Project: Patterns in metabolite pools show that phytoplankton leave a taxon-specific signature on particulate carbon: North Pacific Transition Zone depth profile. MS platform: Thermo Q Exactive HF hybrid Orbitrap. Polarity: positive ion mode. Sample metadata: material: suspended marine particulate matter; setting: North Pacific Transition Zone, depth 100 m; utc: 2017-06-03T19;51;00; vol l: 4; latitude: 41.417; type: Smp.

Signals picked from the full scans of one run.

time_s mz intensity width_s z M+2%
388 380.174 6.4e4 100 - -
388 230.103 3.5e4 22 - -
388 446.865 2.8e4 15 - -
389 353.207 8.4e4 261 - -
389 72.045 6.7e4 281 - -
389 350.612 4.8e4 13 - -
389 172.097 3.7e4 19 - -
389 188.118 3.6e4 12 - -
389 165.139 3.6e4 51 - -
389 183.102 3.5e4 25 - -
389 313.044 3.4e4 5 - -
389 256.264 3.3e4 5 - -
390 280.264 9.1e4 398 - -
390 399.911 8.7e4 142 - -
390 211.144 5.8e4 49 - -
390 164.118 5.7e4 85 - -
390 122.060 3.7e4 8 - -
390 193.144 3.5e4 19 - -
391 125.090 1.3e5 352 - -
391 150.078 7.5e4 17 - -
391 256.300 5.4e4 166 - -
391 165.077 5.2e4 110 - -
391 222.149 4.0e4 107 - -
391 187.097 3.9e4 20 - -
391 130.061 3.5e4 20 - -
391 220.119 3.4e4 8 - -
391 113.035 3.1e4 31 - -
391 366.210 3.1e4 10 - -
391 215.129 2.6e4 8 - -
392 274.274 3.5e4 12 - -
392 108.056 3.3e4 12 - -
392 184.097 3.2e4 5 - -
392 121.076 3.0e4 5 - -
392 336.326 4.6e4 70 - -
392 226.180 3.5e4 29 - -
392 161.071 3.4e4 25 - -
392 133.076 3.1e4 28 - -
392 233.140 2.6e4 9 - -
393 204.124 4.6e4 77 - -
393 161.096 3.5e4 53 - -
